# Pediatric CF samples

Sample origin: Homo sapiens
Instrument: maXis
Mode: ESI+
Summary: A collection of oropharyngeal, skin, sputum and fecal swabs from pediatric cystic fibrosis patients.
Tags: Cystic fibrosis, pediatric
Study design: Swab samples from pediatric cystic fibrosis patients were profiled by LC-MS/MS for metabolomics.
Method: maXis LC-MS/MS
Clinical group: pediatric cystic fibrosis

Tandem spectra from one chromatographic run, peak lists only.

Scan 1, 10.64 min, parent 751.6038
```
109.1042 8
165.0904 6
167.1078 9
184.0716 7
207.1023 6
227.2000 10
244.2141 6
309.2779 30
310.2823 6
311.2924 45
312.2931 16
344.2330 8
365.1400 6
411.3640 7
464.3463 5
499.2652 7
749.5323 29
751.6015 100
```

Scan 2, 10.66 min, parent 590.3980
```
157.1104 20
157.1263 20
175.1276 24
199.1691 40
227.1967 22
273.1860 25
307.1922 38
319.1819 20
351.2310 19
438.2863 21
447.2958 53
467.3102 20
505.3324 56
563.3828 34
587.5447 98
588.4577 24
588.5463 54
590.3970 100
```

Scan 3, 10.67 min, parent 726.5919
```
175.1317 13
199.1664 17
380.7407 9
389.2505 30
409.7664 14
438.2867 22
447.2877 27
467.3069 11
467.8050 10
496.3336 14
505.3304 19
574.3821 10
621.4192 11
679.4678 13
680.4690 12
723.5471 11
724.5799 12
726.5911 100
```

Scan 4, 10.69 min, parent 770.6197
```
121.0637 6
133.0905 7
184.0709 22
193.1168 6
196.1052 7
199.1684 15
284.2751 6
401.2251 11
412.3621 7
444.3076 6
487.3046 6
725.7934 7
767.5481 13
767.5949 20
768.5359 13
768.5997 18
768.7559 6
770.6206 100
```

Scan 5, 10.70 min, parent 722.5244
```
115.0755 12
117.0919 32
157.1206 13
175.1320 39
233.1749 28
244.1659 10
247.8250 11
283.2632 100
284.2653 20
291.2168 13
438.2880 12
447.2887 20
496.3306 10
505.3372 17
563.3695 25
621.4210 11
679.4649 10
720.6328 28
```

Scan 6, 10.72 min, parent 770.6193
```
161.1295 16
184.0718 21
219.1718 11
277.1341 13
285.2675 13
311.2922 11
331.1950 11
339.2527 13
389.2497 11
411.3557 17
488.3149 11
701.4688 12
767.5244 31
767.6053 31
767.6677 12
768.5385 17
768.6011 39
770.6152 100
```

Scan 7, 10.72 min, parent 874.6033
```
117.0902 22
157.1222 23
175.1332 26
186.1232 36
215.1434 34
233.1736 36
244.1618 20
447.2917 19
505.3354 30
563.3733 20
621.4109 21
737.5013 18
795.5396 19
871.1241 53
871.6245 46
872.1235 37
872.6004 19
874.6013 100
```

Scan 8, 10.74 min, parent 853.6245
```
99.0769 19
115.0741 31
157.1209 36
175.1343 21
233.1704 37
291.2159 22
307.2584 65
308.2636 27
429.8149 20
431.3472 21
505.3388 18
563.3737 20
850.5948 25
850.6849 64
851.5735 35
851.6489 48
851.7062 41
853.6220 100
```

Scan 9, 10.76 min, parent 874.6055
```
117.0894 31
157.1207 24
159.1385 34
175.1322 45
186.1243 30
215.1432 24
233.1701 46
302.2021 29
389.2515 30
505.3349 39
506.3351 27
679.4716 26
737.5032 30
871.1189 43
871.6212 55
872.1213 46
872.6152 40
874.5992 100
```

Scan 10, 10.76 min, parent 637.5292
```
126.0996 8
175.1197 8
193.1262 8
199.1696 39
211.0935 10
227.1972 8
239.1119 7
241.2088 8
243.1385 8
325.1960 23
337.1006 17
379.2300 8
579.4404 7
634.4625 11
635.4487 20
635.4808 16
635.5250 16
637.5358 100
```

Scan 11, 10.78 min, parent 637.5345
```
89.0577 6
172.1276 6
199.1695 29
211.1098 10
219.1494 8
226.9547 6
283.2622 7
289.1496 9
295.2052 7
303.1906 6
325.1975 24
337.1006 18
395.3654 8
411.2041 7
634.4721 6
635.4570 10
635.5281 13
637.5327 100
```

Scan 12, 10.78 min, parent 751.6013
```
107.0981 8
309.2741 12
310.2797 15
311.2593 8
311.2927 40
312.2959 18
337.1987 8
359.2525 9
364.2912 11
411.3563 9
471.3123 9
499.3695 11
615.4988 9
725.8311 16
748.5344 19
749.5338 15
749.6099 20
751.6026 100
```

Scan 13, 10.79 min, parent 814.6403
```
117.0927 15
157.1218 15
173.1127 12
184.0671 15
278.2412 11
337.1019 64
365.1338 22
499.3731 100
500.3749 32
558.4280 11
634.5743 33
652.5837 33
653.6002 12
811.5593 16
811.6235 57
812.5551 15
812.6184 21
814.6439 91
```

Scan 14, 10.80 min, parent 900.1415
```
117.0909 33
157.1195 55
175.1320 67
233.1732 48
262.1992 24
264.1815 23
273.1862 19
291.2137 29
371.2396 21
389.2450 21
447.2910 26
505.3399 31
621.4149 27
679.4496 21
896.7209 25
897.6634 91
898.5864 24
900.1444 100
```

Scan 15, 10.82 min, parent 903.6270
```
157.1215 37
175.1325 69
235.1606 20
244.1633 31
273.1848 23
291.2146 21
389.2501 26
447.2935 27
679.4598 28
737.5026 21
795.5314 21
853.5999 22
900.1357 74
900.6520 100
901.1434 39
901.6323 89
902.1030 24
903.6257 83
```

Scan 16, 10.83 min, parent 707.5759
```
85.0660 3
177.1088 4
184.0694 6
283.2617 6
309.2909 6
310.2790 7
311.2929 33
312.2993 8
324.2953 3
365.1351 100
366.1312 7
367.1409 4
571.4403 3
637.4911 6
704.5735 4
705.5253 7
705.5980 5
707.5742 62
```

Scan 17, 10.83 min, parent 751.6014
```
177.1184 8
203.1827 7
235.1268 9
283.2575 6
284.2677 6
301.1028 6
309.2815 12
310.2775 8
311.2898 17
312.2918 9
313.3075 10
315.2325 6
318.2831 6
411.3678 11
463.3019 6
749.5390 11
749.5910 16
751.6030 100
```

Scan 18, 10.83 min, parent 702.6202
```
133.0915 5
151.1778 5
184.0699 5
264.2686 30
265.2705 12
282.2878 6
289.1419 5
309.2779 100
310.2809 29
311.2935 32
312.3037 9
319.1907 9
353.3430 5
365.1335 16
387.2396 5
417.2210 11
699.4956 11
699.5380 11
```

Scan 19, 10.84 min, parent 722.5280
```
117.0919 9
157.1216 7
175.1328 16
215.1621 5
233.1729 8
283.2633 100
284.2639 23
389.2515 7
438.2906 8
447.2920 10
467.3100 6
505.3341 7
525.3531 6
563.3777 7
621.4156 12
679.4602 9
719.5139 6
720.6302 43
```

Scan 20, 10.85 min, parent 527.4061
```
90.9858 5
105.0383 4
117.0662 4
121.0989 4
133.0865 6
136.0836 6
144.0847 5
161.0987 4
188.1140 5
241.1133 5
243.1351 100
244.1467 12
271.1410 4
377.3011 4
394.3421 5
525.4138 10
525.4438 9
527.4083 46
```

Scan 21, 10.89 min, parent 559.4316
```
85.0661 2
124.1222 2
138.1050 3
193.1216 4
235.1283 3
251.8808 3
259.1274 3
261.1455 11
273.1467 3
275.1612 100
276.1660 29
277.1740 3
301.1732 5
303.1898 9
304.1928 4
497.3969 4
557.4134 8
559.4333 26
```

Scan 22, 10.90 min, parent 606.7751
```
117.0924 32
175.1337 88
186.1230 37
233.1727 54
291.2141 42
313.1964 38
319.1872 100
389.2474 89
409.2630 33
447.2941 62
448.2879 31
467.8111 23
496.3512 22
503.3187 42
505.3353 62
563.3746 95
603.4566 66
604.4601 51
```

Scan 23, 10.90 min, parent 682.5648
```
99.0460 10
187.1469 5
283.2594 8
327.2303 6
337.1037 30
338.1019 16
365.1315 83
366.1359 44
367.1401 16
399.2112 9
400.2127 5
401.2406 11
429.2884 6
643.4269 6
679.5092 10
679.5448 11
680.5548 13
682.5662 100
```

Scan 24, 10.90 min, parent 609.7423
```
117.0925 39
157.1214 24
175.1313 32
186.1249 29
233.1736 22
291.2093 16
389.2493 55
409.2605 31
445.2778 16
447.2905 46
448.2968 18
505.3334 31
506.3289 19
563.3731 36
607.4244 16
607.4626 30
607.5212 26
609.7440 100
```

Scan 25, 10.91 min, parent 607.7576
```
117.0915 49
157.1021 29
157.1232 39
175.1315 84
186.1230 29
233.1728 92
291.2190 46
380.2426 41
389.2538 62
445.2756 30
447.2903 89
467.3017 48
503.3144 28
505.3354 100
506.3342 42
563.3721 57
564.3833 32
605.4572 30
```

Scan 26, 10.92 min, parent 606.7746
```
115.0740 34
117.0912 92
157.1243 39
175.1312 60
186.1217 32
233.1703 51
244.1650 32
319.1898 100
331.2074 53
389.2502 80
438.2867 31
447.2937 88
505.3287 82
506.3368 37
561.3634 34
563.3731 59
603.4587 62
604.4574 74
```

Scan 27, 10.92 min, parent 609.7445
```
117.0905 43
175.1316 22
186.1242 33
233.1706 22
302.2054 20
331.2049 20
389.2518 26
409.2692 35
409.7737 18
438.2869 23
447.2938 46
495.8190 20
505.3199 36
506.3386 24
563.3632 32
607.4512 25
607.5281 42
609.7478 100
```

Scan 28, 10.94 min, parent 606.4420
```
115.0746 26
117.0930 85
157.1227 37
175.1331 77
186.1235 32
233.1749 43
273.1907 32
319.1833 71
389.2490 100
409.2643 30
445.2788 24
447.2907 71
448.2913 31
505.3370 81
506.3359 33
563.3788 60
603.4584 92
604.4678 61
```

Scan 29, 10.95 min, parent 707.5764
```
81.0697 4
207.1353 4
283.2603 6
309.2802 9
310.2811 7
311.2920 34
312.3012 20
313.2956 6
337.0988 5
365.1352 100
366.1411 13
395.3683 5
450.3337 4
704.4818 4
704.5286 6
704.6392 4
705.4978 10
707.5764 77
```

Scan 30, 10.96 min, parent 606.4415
```
117.0912 43
157.1216 32
175.1309 80
186.1210 42
233.1748 20
244.1647 24
319.1864 54
320.2014 18
380.2451 17
389.2522 48
447.2934 100
448.2974 26
467.3078 21
505.3348 38
506.3367 20
563.3777 44
603.4603 70
604.4644 65
```

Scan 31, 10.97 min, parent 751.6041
```
131.0884 6
185.1202 6
227.2012 31
271.1241 7
293.2471 6
309.2785 10
310.2877 15
311.2941 46
323.1800 6
411.3649 6
455.3123 6
497.3147 6
563.3674 7
603.4395 6
747.5015 6
748.5320 11
749.5293 22
751.6061 100
```

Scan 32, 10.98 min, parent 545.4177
```
105.0736 4
149.1245 4
199.1715 14
233.0802 4
233.1137 100
234.1231 4
251.1305 11
255.2328 4
261.1462 44
262.1484 5
267.2658 5
309.2305 4
313.1226 4
337.0932 4
338.1101 5
503.3626 4
543.3907 8
545.4191 36
```

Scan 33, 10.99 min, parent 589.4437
```
199.1721 2
253.1451 2
283.2657 5
284.2741 2
303.1886 3
305.1321 4
305.1728 100
306.1729 12
307.1778 4
319.1829 4
330.2113 4
333.1996 5
337.1028 2
483.4057 3
587.2324 2
587.4496 5
587.5477 10
589.4460 42
```

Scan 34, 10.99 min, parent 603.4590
```
175.1311 7
187.1531 5
313.2026 6
317.1698 29
318.1773 10
319.1865 100
320.1930 20
345.2052 5
366.1386 10
389.2480 9
447.2910 21
448.3001 6
503.3127 8
505.3428 6
561.3611 6
563.3825 10
601.4535 20
603.4543 23
```

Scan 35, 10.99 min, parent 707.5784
```
184.0716 4
195.1048 5
227.2013 17
228.2058 4
239.1434 6
307.2573 5
309.2742 10
310.2753 5
311.2943 31
312.2947 24
335.1918 5
365.1360 100
366.1376 31
367.1379 5
704.5049 6
704.6387 6
705.5086 8
707.5851 77
```

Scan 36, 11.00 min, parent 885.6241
```
175.1311 40
200.1179 26
227.1993 52
228.2012 25
233.1789 25
273.1888 30
316.7016 23
337.1045 18
349.2536 21
365.1337 37
417.2574 18
541.4174 21
545.4160 45
881.6586 27
882.6082 21
883.1549 36
883.6793 56
885.6323 100
```

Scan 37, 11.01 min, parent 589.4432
```
111.0366 4
163.1469 3
177.1215 4
261.1400 3
279.1594 5
283.2643 14
284.1707 4
303.1582 5
305.1728 100
306.1757 18
307.1871 5
307.2703 3
429.3367 3
431.3402 3
543.4639 4
587.4266 8
587.5443 11
589.4449 34
```

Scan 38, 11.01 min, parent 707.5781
```
184.0704 3
186.1259 4
227.0356 3
227.1970 5
259.1276 5
262.2493 3
309.2722 4
310.2838 5
311.2940 37
312.2959 10
365.1342 100
366.1536 6
367.1381 3
703.5035 4
704.5164 5
705.5022 5
705.5998 4
707.5762 57
```

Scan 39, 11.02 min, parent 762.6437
```
127.1507 5
133.0866 3
184.0715 7
189.1158 3
254.1908 3
271.2624 4
283.2614 100
284.2643 17
307.2319 3
307.2608 58
308.2646 11
311.2891 3
315.1624 3
323.2595 9
365.1905 3
413.2739 3
759.5670 6
760.5705 5
```

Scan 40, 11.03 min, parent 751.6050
```
115.0746 6
193.1212 5
227.2009 32
228.2039 4
283.1734 4
306.1309 4
309.2758 8
310.2813 6
311.2944 20
312.3051 9
473.3195 4
688.4937 5
747.5172 5
748.5206 11
748.6514 7
749.5356 16
749.6376 5
751.6061 100
```

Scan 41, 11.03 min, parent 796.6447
```
119.0850 7
226.9590 5
227.2003 100
228.2003 13
271.2626 6
308.7209 6
311.2907 6
337.1100 8
367.2014 8
487.2932 5
598.5537 5
669.4877 6
729.5918 7
793.5487 5
793.6015 8
793.6469 6
794.6233 5
796.6398 49
```

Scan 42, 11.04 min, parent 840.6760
```
95.0908 11
190.1667 6
207.1367 7
227.1997 100
228.2041 27
228.2350 6
256.1514 6
283.2604 15
291.2288 6
311.2922 9
403.3007 6
408.1746 6
773.5644 6
796.5406 7
837.6298 9
838.5885 17
838.6754 6
840.6758 39
```

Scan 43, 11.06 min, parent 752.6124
```
90.0630 8
129.0545 9
227.2001 100
228.2015 16
263.2065 11
271.2234 9
291.3037 8
311.2913 14
312.3057 9
398.4005 9
411.3564 11
471.2847 8
524.8292 8
749.5106 14
749.5543 21
750.5048 9
750.6437 8
752.6118 84
```

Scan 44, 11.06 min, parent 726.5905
```
117.0898 5
157.1145 3
191.1095 6
262.2505 10
398.3791 4
445.2579 5
445.2966 3
447.2870 5
467.3175 4
467.8072 3
469.2854 8
553.3229 3
554.3810 7
621.4167 5
679.4657 5
723.5760 57
724.5759 41
726.5928 100
```

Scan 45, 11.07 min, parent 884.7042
```
97.0694 8
115.0739 13
117.0915 13
227.2010 100
228.2014 21
283.2626 21
285.2167 10
291.2113 26
349.2593 9
359.1996 10
533.3303 8
880.6567 8
881.6595 9
881.6962 13
882.6516 11
882.6884 10
882.7416 8
884.7062 39
```

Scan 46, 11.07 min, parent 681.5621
```
87.0461 2
109.1045 2
178.1240 2
283.2632 9
284.2663 5
337.1033 32
338.1041 7
365.1341 100
366.1375 16
383.2438 2
399.2214 4
401.2247 3
527.4006 2
617.4584 2
678.5382 3
678.5838 2
679.5474 44
681.5634 95
```

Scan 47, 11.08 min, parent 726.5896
```
210.0808 6
262.2516 8
305.1678 5
313.2145 9
390.2695 6
409.2665 6
417.2210 6
438.2853 7
447.2979 7
467.3001 7
505.3381 6
554.8693 5
621.4197 6
680.4639 6
723.5017 5
723.5715 66
724.5749 40
726.5945 100
```

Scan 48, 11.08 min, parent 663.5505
```
125.0616 3
213.1680 3
226.9570 3
267.1581 4
311.2963 23
312.2982 11
325.2018 4
363.2111 5
372.2958 3
378.2313 3
403.2466 3
404.2459 7
593.4456 3
659.4817 4
661.4703 7
661.5071 12
661.5652 6
663.5486 100
```

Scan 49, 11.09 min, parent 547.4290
```
125.0590 7
191.1088 8
199.1716 9
223.1265 7
233.1145 29
234.1195 11
235.1291 100
235.9600 8
236.1337 13
261.1430 12
263.1599 7
283.2621 11
337.1038 8
338.1008 7
420.4541 6
545.3735 6
545.4168 21
547.4304 47
```

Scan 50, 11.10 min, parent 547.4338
```
97.1084 6
113.0535 5
149.1534 6
199.1674 10
200.1747 5
233.1141 21
234.0160 5
234.1140 9
235.1304 100
236.1363 10
261.1443 7
262.1394 6
314.2434 5
337.0998 12
365.1350 6
545.3528 5
545.4111 8
547.4373 33
```

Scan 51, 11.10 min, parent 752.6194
```
89.0580 7
111.1154 9
128.1514 8
147.1190 7
227.2008 100
228.2041 15
310.2829 9
311.2955 19
337.1016 8
361.2049 7
363.2498 6
526.8445 6
617.4528 10
685.4890 6
748.5516 6
749.5291 11
750.5793 7
752.6152 61
```

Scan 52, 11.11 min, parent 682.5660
```
175.1112 5
225.1474 6
263.1614 5
337.1031 43
338.1135 23
365.1364 97
366.0994 6
366.1395 34
397.2588 5
399.2137 13
401.2247 14
403.2432 7
403.2834 5
527.4081 13
528.4084 7
679.5464 46
680.5527 52
682.5654 100
```

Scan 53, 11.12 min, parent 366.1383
```
105.0322 100
157.0896 31
163.0726 41
204.1436 37
243.0876 37
363.1793 32
```

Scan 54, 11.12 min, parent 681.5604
```
197.1308 2
217.1186 2
283.2666 6
284.2671 4
285.2702 5
337.1026 38
338.1086 7
339.1046 2
365.1344 72
366.1366 27
367.1345 3
368.1400 2
401.2287 4
527.4116 5
678.5319 2
679.4485 3
679.5469 35
681.5609 100
```

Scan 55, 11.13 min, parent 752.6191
```
95.0829 3
111.1156 2
124.0897 2
133.0851 3
145.1028 3
214.1640 3
227.1982 100
228.2031 10
283.2562 5
310.2805 3
311.2933 7
422.3555 3
455.3050 3
748.5930 3
748.6591 3
749.5637 4
750.5252 3
750.6096 4
```

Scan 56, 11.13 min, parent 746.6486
```
137.0932 4
177.1139 4
184.0721 12
280.2632 4
307.2586 4
309.2770 100
310.2818 28
311.2917 15
312.2999 4
487.3033 4
496.3296 5
524.3405 4
743.5090 6
743.5480 8
743.5863 7
744.1681 4
744.5375 15
744.8514 11
```

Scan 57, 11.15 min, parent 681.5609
```
173.1281 2
243.1025 2
267.1175 2
283.2643 8
284.2658 7
337.1038 28
338.1034 9
365.1340 62
366.1386 21
367.1430 2
399.2170 3
401.2240 2
403.2490 2
527.4026 2
645.4476 3
678.5369 4
679.5455 41
681.5620 100
```

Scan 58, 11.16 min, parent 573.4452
```
175.1123 7
175.1473 7
257.2224 9
261.1443 100
262.1470 23
269.2462 7
289.1752 12
290.1852 7
315.1876 7
319.2286 10
320.2442 8
323.2928 8
337.1042 16
365.1341 21
411.3605 60
412.3674 13
571.4222 7
573.4457 54
```

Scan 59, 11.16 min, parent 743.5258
```
115.0760 20
117.0892 16
175.1383 12
184.0710 12
186.1259 19
206.1390 16
233.1723 27
309.2767 100
310.2798 15
497.3402 13
505.3343 15
544.5116 21
562.5196 13
563.3663 16
679.4528 14
724.5746 17
737.4902 15
741.5735 46
```

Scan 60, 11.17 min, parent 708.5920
```
133.0862 7
177.1064 5
227.1992 100
228.2016 23
271.2599 3
311.2900 13
313.2983 4
365.1330 90
366.1374 24
367.1484 4
375.2217 4
397.3008 4
453.2930 7
705.5524 5
706.5106 5
706.5822 3
706.7210 4
708.5867 20
```

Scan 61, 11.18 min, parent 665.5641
```
95.0622 5
95.0836 7
111.1114 5
209.1244 6
221.1496 5
226.9493 8
227.1993 56
325.1960 17
365.1310 19
383.2233 6
385.2368 14
387.1818 5
409.2589 9
413.2618 5
438.2849 5
662.4645 10
663.5500 100
665.5679 85
```

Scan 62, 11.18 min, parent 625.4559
```
117.0934 15
157.1231 19
175.1323 17
211.0920 13
233.1745 32
332.2133 13
389.2577 12
407.2943 17
438.2881 17
445.2764 14
447.2982 15
505.3334 22
506.3409 14
563.3682 15
621.4142 33
622.5475 23
623.4651 100
623.5222 81
```

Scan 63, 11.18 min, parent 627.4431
```
117.0909 52
157.1214 46
175.1310 66
233.1685 51
244.1646 42
279.1872 48
283.2655 40
307.2621 100
389.2480 74
409.2634 63
445.2863 51
447.2855 75
505.3271 57
619.3996 42
621.4191 73
624.5102 40
625.4759 79
625.5096 83
```

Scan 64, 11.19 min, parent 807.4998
```
235.1799 2
245.2213 2
283.2630 9
284.2587 3
307.2598 9
308.2687 3
323.2551 5
324.2651 2
337.1025 33
338.1049 12
381.2654 5
382.2603 2
493.3822 100
494.3846 27
495.3875 7
803.5800 3
804.6750 2
805.5544 4
```

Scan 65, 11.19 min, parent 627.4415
```
115.0730 33
117.0913 65
157.1217 45
175.1328 34
307.2609 53
371.2368 29
373.2398 26
389.2523 38
438.2856 32
445.2695 45
447.2928 38
493.3857 27
505.3312 79
563.3703 34
621.4165 42
622.4183 31
624.4963 36
625.4926 100
```

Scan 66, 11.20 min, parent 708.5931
```
113.0579 2
133.0979 3
158.9673 3
175.1310 2
227.1993 100
228.2027 10
255.2313 3
267.1527 2
311.2920 14
312.2979 6
315.2642 2
365.1335 61
366.1378 13
378.2409 2
401.2416 2
453.2934 2
705.5032 4
705.5733 2
```

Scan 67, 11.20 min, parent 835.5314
```
177.1213 2
226.9537 2
227.2018 3
231.1565 2
309.2800 11
310.2824 2
346.1613 3
365.1355 75
366.1376 11
367.1368 2
381.2587 4
493.3850 100
494.3884 31
495.3878 4
549.4270 3
831.6838 2
833.6246 3
833.6953 5
```

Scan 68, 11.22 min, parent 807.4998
```
133.0870 1
283.2636 3
309.2805 1
323.2621 2
337.1026 30
338.1045 7
381.2607 6
493.3130 1
493.3836 100
494.3282 1
494.3894 26
495.3943 6
805.5818 1
```

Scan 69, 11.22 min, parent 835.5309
```
117.0968 2
133.0835 2
159.1116 2
195.1439 2
227.2040 3
309.2756 13
365.1336 97
366.1393 20
367.1363 5
381.2622 5
493.3847 100
494.3864 36
495.3911 6
764.5615 2
831.6689 2
832.6994 2
833.6206 3
833.6816 3
```

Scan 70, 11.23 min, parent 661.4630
```
149.1323 7
177.1680 7
225.0735 37
227.2010 52
283.2614 6
309.2781 100
310.2826 28
311.2923 55
312.2931 15
403.2466 37
404.2531 8
489.3173 7
546.3764 8
601.4495 9
658.5202 15
658.6136 7
659.4654 75
661.4662 93
```

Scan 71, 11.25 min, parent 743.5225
```
117.0895 35
157.1210 43
175.1310 40
186.1237 31
233.1760 36
247.8333 24
273.1827 20
309.2771 100
447.2903 36
467.3070 22
505.3320 26
562.5143 20
563.3712 21
679.4658 28
737.5142 24
740.5320 19
741.5438 49
743.5270 44
```

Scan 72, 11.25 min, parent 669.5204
```
227.1996 10
279.2315 10
309.2776 15
311.2889 10
323.2564 28
365.1346 14
366.1400 10
383.2148 14
385.1944 9
385.2286 11
387.2166 8
388.2533 10
412.2585 11
666.5654 28
667.4916 14
667.5295 22
667.5836 11
669.5239 100
```

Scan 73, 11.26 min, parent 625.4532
```
115.0768 35
117.0906 74
175.1320 57
185.1129 25
215.1449 24
233.1719 80
291.2160 33
313.2016 25
389.2498 47
438.2870 23
445.2719 24
447.2899 63
505.3333 79
506.3379 23
545.3638 29
563.3693 62
621.4146 54
623.5222 100
```

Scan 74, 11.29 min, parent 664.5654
```
95.0872 2
195.1181 2
199.1125 3
223.1338 3
227.1996 100
228.2030 8
233.1545 3
261.1466 4
263.1224 2
311.2605 2
311.2935 8
312.2975 6
343.2170 5
365.1325 6
456.8287 2
661.4662 12
662.4655 10
662.5429 4
```
